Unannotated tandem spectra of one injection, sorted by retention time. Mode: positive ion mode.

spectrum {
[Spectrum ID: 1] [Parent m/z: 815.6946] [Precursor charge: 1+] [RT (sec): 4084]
x:796.927 | i:999
x:799.626 | i:994
x:559.510 | i:876
x:481.362 | i:771
x:485.493 | i:643
x:782.729 | i:608
x:808.320 | i:568
x:523.704 | i:552
x:769.882 | i:530
x:184.021 | i:526
x:561.610 | i:492
x:771.384 | i:407
x:797.785 | i:378
x:520.479 | i:374
}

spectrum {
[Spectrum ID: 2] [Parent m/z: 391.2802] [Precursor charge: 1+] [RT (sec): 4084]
x:257.149 | i:999
x:195.081 | i:978
x:123.135 | i:729
x:293.274 | i:656
x:335.104 | i:515
x:111.136 | i:514
x:347.411 | i:510
x:332.114 | i:412
x:95.109 | i:329
x:98.093 | i:287
x:135.125 | i:284
x:207.018 | i:264
x:374.380 | i:257
x:237.286 | i:251
}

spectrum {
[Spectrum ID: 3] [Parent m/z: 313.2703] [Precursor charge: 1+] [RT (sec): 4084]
x:313.270 | i:999
x:95.084 | i:365
x:109.100 | i:235
x:257.244 | i:197
x:97.100 | i:102
x:123.115 | i:98
x:103.074 | i:69
x:239.234 | i:56
x:137.131 | i:46
x:117.090 | i:34
x:111.116 | i:28
x:135.115 | i:17
x:131.105 | i:15
x:151.146 | i:15
}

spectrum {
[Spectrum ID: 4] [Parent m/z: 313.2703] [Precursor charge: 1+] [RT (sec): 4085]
x:257.194 | i:999
x:239.188 | i:901
x:109.063 | i:211
x:123.040 | i:184
x:95.125 | i:165
x:221.244 | i:118
x:83.101 | i:112
x:125.123 | i:89
x:137.059 | i:83
x:97.086 | i:79
x:165.107 | i:74
x:111.131 | i:51
x:295.228 | i:44
x:151.124 | i:39
}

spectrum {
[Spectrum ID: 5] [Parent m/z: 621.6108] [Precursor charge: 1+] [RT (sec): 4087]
x:621.610 | i:999
x:95.085 | i:471
x:97.100 | i:369
x:109.100 | i:335
x:123.116 | i:217
x:239.234 | i:209
x:99.116 | i:184
x:297.275 | i:175
x:111.116 | i:173
x:113.131 | i:137
x:137.131 | i:102
x:257.244 | i:96
x:127.147 | i:83
x:353.337 | i:66
}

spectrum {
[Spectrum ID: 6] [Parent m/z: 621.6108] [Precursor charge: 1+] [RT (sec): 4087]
x:309.280 | i:999
x:365.377 | i:859
x:347.355 | i:690
x:169.090 | i:587
x:225.153 | i:510
x:281.307 | i:501
x:239.225 | i:476
x:253.172 | i:466
x:211.268 | i:404
x:297.354 | i:367
x:155.161 | i:347
x:197.238 | i:332
x:381.392 | i:267
x:603.597 | i:210
}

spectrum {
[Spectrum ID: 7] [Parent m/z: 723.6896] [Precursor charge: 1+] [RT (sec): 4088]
x:681.572 | i:999
x:706.779 | i:812
x:705.865 | i:466
x:364.367 | i:399
x:568.439 | i:147
x:707.538 | i:145
x:555.535 | i:141
x:597.437 | i:105
x:305.316 | i:95
x:665.059 | i:94
x:541.303 | i:85
x:683.137 | i:83
x:626.720 | i:77
x:470.939 | i:75
}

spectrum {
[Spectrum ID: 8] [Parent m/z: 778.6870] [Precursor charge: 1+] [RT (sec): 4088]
x:184.071 | i:999
x:185.074 | i:227
x:95.084 | i:168
x:479.403 | i:137
x:109.100 | i:94
x:186.075 | i:85
x:135.115 | i:77
x:121.100 | i:70
x:97.100 | i:62
x:124.998 | i:60
x:265.249 | i:50
x:149.130 | i:44
x:123.116 | i:44
x:493.419 | i:41
}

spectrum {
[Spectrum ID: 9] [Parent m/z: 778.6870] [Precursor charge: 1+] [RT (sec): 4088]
x:479.402 | i:999
x:493.475 | i:503
x:589.602 | i:410
x:603.577 | i:364
x:778.677 | i:279
x:761.619 | i:245
x:507.535 | i:231
x:521.487 | i:95
x:575.620 | i:95
x:760.818 | i:84
x:561.491 | i:74
x:617.705 | i:65
x:762.422 | i:48
x:481.465 | i:48
}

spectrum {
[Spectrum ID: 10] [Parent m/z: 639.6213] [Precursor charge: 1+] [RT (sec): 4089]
x:621.725 | i:999
x:622.641 | i:213
x:283.299 | i:182
x:312.288 | i:166
x:311.316 | i:141
x:313.325 | i:95
x:565.630 | i:91
x:284.325 | i:69
x:623.736 | i:66
x:387.238 | i:65
x:630.652 | i:62
x:583.543 | i:61
x:603.371 | i:58
x:321.272 | i:53
}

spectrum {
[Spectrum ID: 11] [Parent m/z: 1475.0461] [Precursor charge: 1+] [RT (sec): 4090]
x:899.502 | i:999
x:875.653 | i:845
x:876.652 | i:810
x:873.456 | i:796
x:601.536 | i:748
x:774.672 | i:661
x:900.475 | i:579
x:898.577 | i:431
x:1456.964 | i:429
x:1456.257 | i:398
x:599.594 | i:394
x:886.515 | i:365
x:1202.681 | i:323
x:856.624 | i:316
}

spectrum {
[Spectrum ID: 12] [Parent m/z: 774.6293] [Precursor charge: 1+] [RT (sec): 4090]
x:184.085 | i:999
x:756.845 | i:306
x:490.438 | i:196
x:630.732 | i:188
x:758.747 | i:153
x:495.655 | i:146
x:714.378 | i:118
x:596.256 | i:108
x:688.594 | i:104
x:502.574 | i:100
x:516.665 | i:97
x:602.670 | i:96
x:590.467 | i:94
x:383.285 | i:88
}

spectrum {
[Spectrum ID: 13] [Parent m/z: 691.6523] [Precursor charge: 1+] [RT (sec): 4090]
x:97.100 | i:999
x:691.647 | i:686
x:95.085 | i:603
x:111.116 | i:600
x:339.285 | i:486
x:109.100 | i:486
x:265.249 | i:420
x:121.100 | i:301
x:135.115 | i:283
x:123.115 | i:269
x:247.239 | i:220
x:184.071 | i:188
x:149.131 | i:160
x:137.131 | i:156
}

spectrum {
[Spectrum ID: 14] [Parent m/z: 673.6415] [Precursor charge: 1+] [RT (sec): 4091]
x:97.100 | i:999
x:111.116 | i:551
x:95.085 | i:285
x:109.100 | i:215
x:673.640 | i:192
x:125.131 | i:130
x:121.100 | i:116
x:123.115 | i:106
x:135.115 | i:93
x:265.249 | i:90
x:149.131 | i:64
x:247.239 | i:57
x:323.290 | i:53
x:137.131 | i:50
}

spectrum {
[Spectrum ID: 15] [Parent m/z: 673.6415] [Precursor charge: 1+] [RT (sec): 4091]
x:391.407 | i:999
x:373.388 | i:535
x:655.720 | i:138
x:417.490 | i:72
x:247.231 | i:67
x:265.319 | i:54
x:323.329 | i:52
x:289.297 | i:45
x:233.234 | i:44
x:307.302 | i:43
x:321.355 | i:36
x:317.334 | i:35
x:219.193 | i:35
x:275.249 | i:34
}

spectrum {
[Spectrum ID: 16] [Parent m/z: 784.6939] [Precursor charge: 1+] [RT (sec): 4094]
x:184.046 | i:999
x:502.355 | i:817
x:488.279 | i:719
x:626.771 | i:570
x:264.303 | i:555
x:766.779 | i:446
x:725.730 | i:370
x:473.449 | i:309
x:500.559 | i:293
x:765.806 | i:234
x:604.777 | i:225
x:486.272 | i:224
x:501.527 | i:223
x:443.434 | i:208
}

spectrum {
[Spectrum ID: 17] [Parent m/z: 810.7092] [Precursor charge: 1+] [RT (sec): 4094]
x:184.071 | i:999
x:146.980 | i:147
x:207.995 | i:124
x:264.264 | i:93
x:627.517 | i:56
x:603.529 | i:50
x:751.549 | i:44
x:605.545 | i:35
x:120.965 | i:35
x:106.884 | i:33
x:95.083 | i:27
x:792.736 | i:26
x:128.025 | i:24
x:207.779 | i:23
}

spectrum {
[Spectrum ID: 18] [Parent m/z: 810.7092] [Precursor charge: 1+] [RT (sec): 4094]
x:751.731 | i:999
x:630.807 | i:575
x:750.987 | i:216
x:502.572 | i:173
x:625.389 | i:167
x:752.881 | i:148
x:648.722 | i:134
x:767.797 | i:121
x:793.700 | i:117
x:603.682 | i:110
x:792.726 | i:103
x:472.504 | i:99
x:786.124 | i:97
x:632.809 | i:93
}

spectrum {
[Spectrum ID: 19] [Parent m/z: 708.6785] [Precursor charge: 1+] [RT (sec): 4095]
x:690.686 | i:999
x:691.640 | i:691
x:663.492 | i:211
x:673.715 | i:192
x:426.468 | i:138
x:340.331 | i:103
x:425.490 | i:100
x:448.486 | i:78
x:184.046 | i:73
x:648.595 | i:69
x:339.315 | i:67
x:185.119 | i:58
x:452.488 | i:56
x:667.420 | i:53
}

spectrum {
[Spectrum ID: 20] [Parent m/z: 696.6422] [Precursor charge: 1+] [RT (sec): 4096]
x:679.540 | i:999
x:678.861 | i:946
x:311.276 | i:749
x:535.620 | i:583
x:425.474 | i:529
x:397.445 | i:82
x:599.682 | i:79
x:423.476 | i:78
x:437.456 | i:70
x:661.658 | i:65
x:648.228 | i:59
x:312.333 | i:55
x:451.521 | i:51
x:309.292 | i:49
}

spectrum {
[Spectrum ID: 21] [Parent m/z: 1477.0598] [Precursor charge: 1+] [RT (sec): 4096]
x:274.966 | i:999
x:602.515 | i:342
x:601.510 | i:334
x:1298.035 | i:261
x:1269.340 | i:107
x:117.069 | i:95
x:265.247 | i:75
x:807.088 | i:75
x:1402.891 | i:74
x:438.783 | i:71
x:907.049 | i:71
x:95.084 | i:70
x:304.099 | i:68
x:523.125 | i:68
}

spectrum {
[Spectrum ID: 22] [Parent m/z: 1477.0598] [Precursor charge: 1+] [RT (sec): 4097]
x:875.514 | i:999
x:876.520 | i:850
x:602.546 | i:335
x:601.539 | i:247
x:874.600 | i:199
x:877.542 | i:197
x:873.528 | i:165
x:1459.418 | i:78
x:878.538 | i:69
x:603.515 | i:54
x:600.542 | i:52
x:599.561 | i:47
x:899.636 | i:46
x:857.604 | i:42
}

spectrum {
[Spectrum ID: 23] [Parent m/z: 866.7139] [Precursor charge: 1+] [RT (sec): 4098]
x:184.071 | i:999
x:521.449 | i:556
x:95.085 | i:185
x:109.100 | i:148
x:121.100 | i:118
x:135.115 | i:95
x:131.084 | i:89
x:146.980 | i:87
x:567.434 | i:82
x:207.995 | i:78
x:683.652 | i:71
x:91.053 | i:68
x:649.510 | i:67
x:123.115 | i:66
}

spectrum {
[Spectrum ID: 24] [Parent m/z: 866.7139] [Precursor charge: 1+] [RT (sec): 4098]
x:807.666 | i:999
x:806.777 | i:144
x:848.375 | i:118
x:857.368 | i:101
x:636.549 | i:100
x:683.727 | i:100
x:852.458 | i:84
x:786.724 | i:79
x:564.695 | i:73
x:184.073 | i:70
x:530.868 | i:61
x:759.738 | i:60
x:830.849 | i:59
x:462.463 | i:54
}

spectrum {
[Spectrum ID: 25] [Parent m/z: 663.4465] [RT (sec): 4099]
x:607.426 | i:999
x:551.358 | i:160
x:608.026 | i:39
}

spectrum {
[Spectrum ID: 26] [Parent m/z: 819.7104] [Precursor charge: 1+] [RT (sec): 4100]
x:184.071 | i:999
x:146.980 | i:209
x:185.075 | i:201
x:186.075 | i:77
x:673.640 | i:68
x:819.706 | i:67
x:97.100 | i:52
x:695.621 | i:44
x:111.116 | i:25
x:124.998 | i:24
x:95.084 | i:22
}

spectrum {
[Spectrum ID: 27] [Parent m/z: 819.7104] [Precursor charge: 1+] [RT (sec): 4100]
x:695.641 | i:999
x:673.657 | i:679
x:802.719 | i:385
x:183.998 | i:316
x:696.681 | i:238
x:522.560 | i:199
x:784.593 | i:150
x:563.606 | i:144
x:548.522 | i:120
x:481.499 | i:97
x:550.538 | i:97
x:521.476 | i:78
x:674.578 | i:77
x:519.478 | i:77
}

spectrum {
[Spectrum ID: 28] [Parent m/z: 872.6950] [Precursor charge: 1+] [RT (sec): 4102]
x:183.991 | i:999
x:854.782 | i:250
x:616.503 | i:234
x:590.486 | i:192
x:672.621 | i:177
x:543.647 | i:143
x:845.306 | i:132
x:464.386 | i:126
x:589.516 | i:125
x:608.557 | i:110
x:687.664 | i:105
x:601.611 | i:90
x:645.637 | i:90
x:490.292 | i:89
}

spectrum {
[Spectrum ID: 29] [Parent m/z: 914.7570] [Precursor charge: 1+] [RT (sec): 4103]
x:897.074 | i:999
x:855.699 | i:925
x:896.109 | i:322
x:854.755 | i:317
x:603.682 | i:228
x:632.608 | i:223
x:891.652 | i:219
x:630.573 | i:203
x:898.003 | i:178
x:604.648 | i:178
x:631.803 | i:160
x:839.950 | i:156
x:576.704 | i:124
x:478.469 | i:123
}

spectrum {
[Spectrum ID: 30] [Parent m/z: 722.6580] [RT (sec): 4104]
x:184.071 | i:999
x:185.074 | i:273
x:186.075 | i:109
x:133.084 | i:28
x:124.999 | i:23
}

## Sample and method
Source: Homo sapiens
Instrument: LTQ Orbitrap Velos
Time: 24 h
Extract: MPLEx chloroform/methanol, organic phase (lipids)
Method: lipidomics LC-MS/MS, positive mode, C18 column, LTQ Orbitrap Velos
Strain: Calu-3
Material: cultured lung cells, lipid extract
Treatment: pandemic H1N1 influenza virus (Cal04)
Dataset: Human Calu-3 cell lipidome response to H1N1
